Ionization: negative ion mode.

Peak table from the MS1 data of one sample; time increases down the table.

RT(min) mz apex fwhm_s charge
17.00 325.182 3.3e1 6 -
17.00 1026.543 2.7e1 8 -
17.00 125.901 2.5e1 4 -
17.01 197.807 9.1e1 8 -
17.01 803.574 5.6e1 7 -
17.01 723.555 3.9e1 4 -
17.01 791.583 3.4e1 3 -
17.01 966.669 3.3e1 5 -
17.01 979.704 8.1e1 14 -
17.01 707.553 3.8e1 3 -
17.01 834.614 3.5e1 6 -
17.01 952.656 3.1e1 4 -
17.01 912.629 2.8e1 12 -
17.02 765.608 8.3e1 22 -
17.02 978.693 6.4e1 12 -
17.02 782.619 6.3e1 7 -
17.02 1036.726 5.2e1 3 -
17.02 818.609 4.3e1 4 -
17.02 936.678 3.8e1 4 -
17.02 864.651 3.7e1 4 -
17.02 755.614 3.2e1 4 -
17.02 533.475 2.9e1 3 -
17.03 627.456 8.7e1 4 -
17.03 925.638 8.0e1 5 -
17.03 803.583 7.4e1 9 -
17.03 641.457 6.3e1 6 -
17.03 914.671 6.3e1 3 -
17.03 927.658 5.4e1 13 -
17.03 136.861 5.1e1 4 -
17.03 569.453 4.4e1 4 -
17.03 113.925 3.9e1 26 -
17.03 839.620 3.8e1 8 -
17.03 827.609 3.6e1 5 -
17.03 1005.694 3.4e1 6 -
17.03 841.625 2.8e1 7 -
17.04 861.630 8.8e1 9 -
17.04 876.668 8.6e1 19 -
17.04 921.647 8.3e1 7 -
17.04 761.603 6.6e1 11 -
17.04 829.619 5.7e1 5 -
17.04 953.640 4.3e1 3 -
17.04 783.598 4.3e1 5 -
17.04 590.203 4.1e1 3 -
17.04 614.465 3.3e1 6 -
17.04 865.619 3.0e1 4 -
17.04 172.834 2.7e1 4 -
17.04 406.271 2.1e1 4 -
17.05 681.517 7.9e1 3 -
17.05 801.604 7.6e1 7 1
17.05 935.660 6.3e1 4 -
17.05 523.328 3.8e1 5 -
17.05 489.392 3.3e1 5 -
17.05 956.671 2.5e1 6 -
17.05 649.503 2.2e1 4 -
17.06 832.614 9.1e1 18 -
17.06 897.636 9.1e1 16 1
17.06 1021.720 8.6e1 5 -
17.06 817.596 7.7e1 7 -
17.06 934.675 7.1e1 7 -
17.06 737.554 7.1e1 8 -
17.06 891.662 5.9e1 8 -
17.06 819.604 5.5e1 3 -
17.06 775.584 5.4e1 4 -
17.06 937.659 4.6e1 11 -
17.06 928.647 4.1e1 6 -
17.06 706.592 2.8e1 3 -
17.06 877.656 5.7e1 6 -
17.06 922.656 4.6e1 5 -
17.06 705.574 4.4e1 5 -
17.06 926.645 4.4e1 11 -
17.06 763.581 3.9e1 4 -
17.06 948.652 3.8e1 4 -
17.06 647.508 3.6e1 4 -
17.06 1051.720 2.5e1 3 -
17.06 954.643 2.3e1 7 -
17.07 743.535 3.1e1 8 -
17.07 325.189 2.3e1 6 -
17.07 605.515 2.2e1 7 -
17.07 842.619 1.6e1 6 -
17.08 789.565 7.2e1 7 -
17.08 691.547 4.3e1 3 -
17.08 712.524 4.1e1 3 -
17.08 938.674 3.1e1 6 -
17.08 164.840 3.0e1 6 -
17.08 132.900 2.4e1 3 -
17.08 837.637 1.8e1 5 -
17.09 577.454 5.6e1 7 -
17.09 843.601 4.4e1 14 -
17.09 656.516 4.1e1 4 -
17.09 745.573 3.6e1 5 -
17.09 771.574 3.2e1 4 -
17.09 493.351 2.4e1 3 -
17.09 575.526 2.3e1 6 -
17.09 1026.540 2.2e1 5 -
17.10 199.808 7.6e1 6 -
17.10 815.606 6.3e1 5 -
17.10 574.446 4.7e1 3 -
17.10 864.656 2.7e1 7 -
17.11 1021.709 8.4e1 3 -
17.11 101.932 4.3e1 34 -
17.11 911.644 3.9e1 3 -
17.11 144.923 3.6e1 5 -
17.11 960.702 3.5e1 3 -
17.11 748.602 2.3e1 5 -
17.12 977.690 9.3e1 14 -
17.12 795.605 7.4e1 7 -
17.12 672.498 6.4e1 3 -
17.12 796.595 5.1e1 5 -
17.12 879.633 3.5e1 5 -
17.12 1037.741 3.0e1 4 -
17.12 939.652 6.2e1 24 -
17.12 951.662 4.7e1 4 -
17.12 762.607 3.7e1 4 -
17.12 200.858 3.4e1 6 -
17.12 1038.720 2.6e1 7 -
17.12 880.594 2.4e1 5 -
17.12 870.623 2.4e1 5 -
17.13 977.700 6.9e1 5 -
17.13 939.673 5.3e1 3 -
17.13 994.688 4.3e1 4 -
17.13 779.591 3.2e1 5 -
17.13 406.278 3.1e1 9 -
17.13 661.534 2.8e1 3 -
17.13 967.660 2.8e1 3 -
17.13 867.630 2.7e1 11 -
17.13 293.175 2.7e1 4 -
17.13 747.612 2.6e1 6 -
17.13 792.566 1.9e1 4 -
17.14 890.669 8.5e1 12 -
17.14 848.624 5.4e1 8 -
17.14 117.923 4.7e1 25 -
17.14 509.341 3.9e1 6 -
17.14 742.498 3.8e1 4 -
17.15 199.804 8.2e1 19 -
17.15 705.565 4.7e1 5 -
17.15 960.657 3.7e1 3 -
17.15 759.592 3.7e1 6 -
17.15 533.465 3.4e1 3 -
17.15 137.891 3.0e1 7 -
17.16 754.618 8.9e1 8 -
17.16 701.510 6.7e1 4 -
17.16 833.610 5.7e1 7 -
17.16 789.567 5.5e1 3 -
17.16 1181.859 4.2e1 7 -
17.16 799.594 3.4e1 4 -
17.16 769.618 3.3e1 4 -
17.16 807.594 2.5e1 4 -
17.16 780.619 1.8e1 5 -
17.17 134.861 8.3e1 4 -
17.17 1008.703 7.1e1 6 -
17.17 1023.730 4.5e1 16 -
17.17 907.681 4.1e1 4 -
17.17 949.656 3.4e1 7 -
17.17 118.899 2.8e1 23 -
17.17 611.432 2.7e1 6 -
17.17 690.510 1.8e1 4 -
17.18 263.162 7.9e1 5 -
17.18 872.661 4.5e1 4 -
17.18 200.855 4.3e1 10 -
17.18 906.671 4.2e1 4 -
17.19 890.661 9.1e1 3 -
17.19 736.547 7.2e1 4 -
17.19 727.511 7.2e1 9 -
17.19 627.448 5.6e1 11 -
17.19 934.655 5.2e1 4 -
17.19 1036.725 4.8e1 7 -
17.19 219.845 2.8e1 6 -
17.19 369.296 2.4e1 4 -
17.19 844.583 2.3e1 2 -
17.19 593.463 2.3e1 4 -
17.19 169.835 1.7e1 7 -
17.20 737.562 6.1e1 8 -
17.20 726.557 5.0e1 4 -
17.20 707.549 3.7e1 5 -
17.20 682.526 3.4e1 4 -
17.21 936.648 3.7e1 2 -
17.21 722.537 2.8e1 4 -
17.21 716.526 2.6e1 5 -
17.21 910.636 2.4e1 4 -
17.22 672.519 7.3e1 10 -
17.22 821.557 5.9e1 6 -
17.22 869.637 4.7e1 3 -
17.22 715.507 4.1e1 7 -
17.22 717.486 4.1e1 5 -
17.22 862.632 3.8e1 4 -
17.23 920.682 8.3e1 21 -
17.23 789.578 6.4e1 3 -
17.23 921.659 6.3e1 5 -
17.23 805.595 6.2e1 4 -
17.23 339.204 2.1e1 5 -
17.23 1022.734 6.9e1 7 -
17.23 1053.732 1.9e1 9 -
17.24 897.626 6.9e1 6 1
17.24 667.519 4.3e1 8 -
17.24 806.623 3.7e1 6 -
17.24 170.836 3.6e1 15 -
17.24 964.668 2.3e1 4 -
17.24 123.902 2.1e1 12 -
17.25 935.669 6.2e1 9 -
17.25 891.662 6.2e1 12 -
